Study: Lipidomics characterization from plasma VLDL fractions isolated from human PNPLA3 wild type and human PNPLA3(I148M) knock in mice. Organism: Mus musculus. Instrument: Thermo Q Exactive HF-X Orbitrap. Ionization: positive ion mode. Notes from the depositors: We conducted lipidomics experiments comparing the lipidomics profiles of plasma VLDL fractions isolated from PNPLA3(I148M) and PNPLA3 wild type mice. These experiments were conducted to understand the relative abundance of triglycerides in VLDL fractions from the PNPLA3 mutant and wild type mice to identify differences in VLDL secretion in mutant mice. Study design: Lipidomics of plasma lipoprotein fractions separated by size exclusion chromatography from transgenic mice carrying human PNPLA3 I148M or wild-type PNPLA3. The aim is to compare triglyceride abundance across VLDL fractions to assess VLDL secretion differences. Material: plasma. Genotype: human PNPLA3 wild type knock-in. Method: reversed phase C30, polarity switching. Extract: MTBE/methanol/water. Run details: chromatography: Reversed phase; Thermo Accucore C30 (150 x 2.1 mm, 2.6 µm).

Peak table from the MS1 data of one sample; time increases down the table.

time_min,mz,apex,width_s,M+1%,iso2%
20.73,469.393,2.0e5,37,-,-
20.73,277.202,1.9e5,11,-,-
20.73,224.445,1.5e5,4,-,-
20.75,310.235,4.9e5,126,-,-
20.75,268.110,4.4e5,155,-,-
20.75,293.270,2.5e5,13,-,-
20.75,432.281,2.2e5,9,-,-
20.75,343.224,2.1e5,16,-,-
20.75,243.156,2.0e5,15,-,-
20.75,453.398,1.8e5,41,-,-
20.75,327.177,1.8e5,21,-,-
20.75,343.246,1.7e5,17,-,-
20.76,746.661,2.9e5,33,-,-
20.76,270.243,2.5e5,93,-,-
20.76,257.161,1.9e5,140,-,-
20.76,294.939,1.8e5,15,-,-
20.78,752.521,4.1e5,33,-,-
20.78,211.690,3.8e5,5,-,-
20.78,281.122,3.4e5,48,-,-
20.78,244.166,3.3e5,87,-,-
20.78,211.935,3.0e5,5,-,-
20.78,505.509,3.0e5,17,-,-
20.78,546.286,2.7e5,43,-,-
20.78,351.330,2.6e5,14,-,-
20.78,248.135,2.5e5,98,-,-
20.78,255.075,2.4e5,219,-,-
20.78,211.941,2.3e5,3,-,-
20.78,245.117,1.4e5,6,-,-
20.79,889.798,4.1e5,5,-,-
20.79,1003.866,4.0e5,4,-,-
20.79,243.109,3.9e5,256,-,-
20.79,573.488,3.6e5,6,-,-
20.79,892.780,2.6e5,9,-,-
20.79,249.171,2.1e5,177,-,-
20.82,601.519,4.8e5,9,54,-
20.82,226.951,3.4e5,121,-,-
20.82,202.138,2.7e5,24,-,-
20.82,510.405,2.6e5,38,-,-
20.82,719.650,2.4e5,54,-,-
20.82,266.147,2.3e5,6,-,-
20.82,432.238,2.1e5,8,-,-
20.84,1055.895,4.6e5,3,71,-
20.84,204.117,2.8e5,62,-,-
20.84,225.207,2.7e5,14,-,-
20.85,331.172,4.3e5,120,-,-
20.85,297.122,3.9e5,114,-,-
20.85,953.822,3.7e5,8,-,-
20.85,231.159,3.6e5,90,-,-
20.85,229.166,3.5e5,21,-,-
20.85,338.217,3.1e5,18,-,-
20.85,246.120,2.9e5,32,-,-
20.85,309.228,2.7e5,7,-,-
20.85,584.474,2.3e5,14,-,-
20.85,205.075,2.0e5,21,-,-
20.86,885.774,4.8e5,10,-,-
20.86,339.345,4.5e5,48,-,-
20.86,913.799,4.4e5,12,-,-
20.86,248.045,4.1e5,31,-,-
20.86,276.107,3.8e5,25,-,-
20.86,260.135,3.7e5,20,-,-
20.86,393.320,3.6e5,174,-,-
20.86,269.197,3.5e5,21,-,-
20.86,661.661,3.5e5,20,-,-
20.86,786.686,3.4e5,43,-,-
20.86,701.583,3.2e5,7,-,-
20.86,617.634,3.1e5,30,-,-
20.86,856.745,3.0e5,11,-,-
20.86,438.227,2.5e5,12,-,-
20.86,210.160,2.2e5,35,-,-
20.88,993.782,4.8e5,5,-,-
20.88,364.342,3.5e5,27,-,-
20.88,968.885,3.0e5,16,-,-
20.88,226.099,2.7e5,104,-,-
20.88,325.198,2.1e5,17,-,-
20.88,216.146,1.8e5,13,-,-
20.88,279.157,1.6e5,18,-,-
20.89,991.769,4.7e5,9,-,-
20.89,748.526,4.2e5,16,-,-
20.89,765.720,1.9e5,16,-,-
20.89,281.159,1.9e5,17,-,-
20.91,859.761,4.7e5,7,-,-
20.91,729.658,4.7e5,33,-,-
20.91,207.160,3.3e5,474,-,-
20.91,290.234,2.8e5,34,-,-
20.91,313.162,2.6e5,77,-,-
20.91,249.171,2.5e5,15,-,-
20.91,542.427,2.4e5,21,-,-
20.91,217.120,2.0e5,11,-,-
20.91,702.536,1.8e5,13,-,-
20.91,549.536,1.8e5,4,-,-
20.92,589.603,3.6e5,63,-,-
20.92,315.178,3.3e5,37,-,-
20.92,759.673,3.1e5,19,-,-
20.92,289.162,3.1e5,15,-,-
20.92,937.804,2.8e5,6,-,-
20.92,384.347,2.7e5,11,-,-
20.92,415.303,2.5e5,18,-,-
20.92,240.145,2.3e5,14,-,-
20.92,373.183,2.3e5,6,-,-
20.92,390.298,2.3e5,16,-,-
20.92,561.572,2.2e5,4,-,-
20.92,420.332,2.2e5,25,-,-
20.92,237.196,2.2e5,5,-,-
20.92,645.665,2.2e5,4,-,-
20.92,293.270,2.2e5,17,-,-
20.92,432.281,1.9e5,16,-,-
20.94,257.124,4.9e5,223,-,-
20.94,333.188,4.3e5,83,-,-
20.94,255.182,4.1e5,175,-,-
20.94,272.155,3.3e5,20,-,-
20.94,295.213,2.4e5,13,-,-
20.94,297.167,1.8e5,11,-,-
20.95,280.097,3.6e5,31,-,-
20.95,978.818,3.2e5,6,-,-
20.95,990.828,3.0e5,3,-,-
20.95,771.670,2.4e5,8,-,-
20.95,276.119,2.3e5,14,-,-
20.95,265.166,2.3e5,16,-,-
20.95,309.131,2.0e5,10,-,-
20.95,437.193,1.8e5,12,-,-
20.97,230.699,3.7e5,5,-,-
20.97,230.942,3.3e5,5,-,-
20.97,392.313,3.1e5,20,-,-
20.97,577.517,2.9e5,14,-,-
20.97,230.949,2.4e5,5,-,-
20.97,214.180,2.4e5,10,-,-
20.97,964.825,2.3e5,3,-,-
20.97,215.139,1.5e5,5,-,-
20.98,1007.863,3.5e5,14,-,-
20.98,739.574,3.0e5,16,-,-
20.98,231.135,2.4e5,15,-,-
20.98,311.183,2.3e5,11,-,-
20.98,240.171,2.0e5,12,-,-
20.98,266.196,2.0e5,12,-,-
20.98,249.155,1.5e5,13,-,-
21.00,917.794,2.8e5,5,-,-
21.00,227.070,2.1e5,12,-,-
21.00,313.996,1.8e5,10,-,-
21.00,351.330,1.8e5,11,-,-
21.00,432.238,1.8e5,10,-,-
21.00,202.144,1.7e5,13,-,-
21.00,286.238,1.6e5,7,-,-
21.01,705.586,4.1e5,11,-,-
21.01,957.824,3.3e5,14,83,-
21.01,241.096,2.4e5,18,-,-
21.01,309.228,2.2e5,14,-,-
21.01,979.771,2.2e5,4,-,-
21.01,378.321,1.8e5,9,-,-
21.03,760.667,3.6e5,17,45,-
21.03,685.436,3.1e5,15,-,-
21.03,406.310,1.5e5,4,-,-
21.04,443.183,3.5e5,14,-,-
21.04,344.176,2.8e5,15,-,-
21.04,751.633,1.6e5,10,-,-
21.04,659.604,1.3e5,6,-,-
21.06,215.079,3.4e5,19,-,-
21.06,680.579,2.5e5,18,-,-
21.06,313.117,2.3e5,17,-,-
21.06,243.157,1.8e5,12,-,-
21.07,691.673,4.4e5,5,64,-
21.07,955.770,4.2e5,11,61,-
21.07,374.303,4.2e5,120,-,-
21.07,688.639,4.1e5,20,-,-
21.07,365.136,3.6e5,17,-,-
21.07,839.710,3.6e5,5,54,-
21.07,299.110,3.6e5,17,-,-
21.07,517.257,3.5e5,157,-,-
21.07,413.266,3.4e5,15,-,-
21.07,369.298,2.4e5,10,-,-
21.07,279.144,1.9e5,11,-,-
21.07,425.287,1.8e5,5,-,-
21.07,372.280,1.6e5,8,-,-
21.07,905.793,1.6e5,5,-,-
21.07,204.124,1.4e5,10,-,-
21.08,266.173,2.7e5,16,-,-
21.08,343.224,2.0e5,17,-,-
21.08,1022.858,1.7e5,6,-,-
21.08,320.256,1.4e5,7,-,-
21.10,328.254,4.3e5,18,-,-
21.10,406.329,3.9e5,14,-,-
21.10,283.224,2.6e5,12,-,-
21.10,409.312,2.5e5,14,-,-
21.12,339.139,3.1e5,53,-,-
21.12,945.733,2.7e5,5,-,-
21.12,271.176,1.8e5,8,-,-
21.12,213.171,1.8e5,9,-,-
21.12,408.332,1.8e5,10,-,-
21.12,327.178,1.4e5,6,-,-
21.13,919.716,4.1e5,4,-,-
21.13,224.692,3.2e5,5,-,-
21.13,785.689,2.9e5,19,-,-
21.13,224.942,2.1e5,4,-,-
21.13,224.698,2.1e5,5,-,-
21.13,231.196,1.7e5,5,-,-
21.13,311.256,1.6e5,8,-,-
21.13,496.385,1.5e5,6,-,-
21.13,231.447,1.3e5,4,-,-
21.15,251.112,4.3e5,243,-,-
21.15,253.141,4.3e5,28,-,-
21.15,505.509,3.1e5,19,-,-
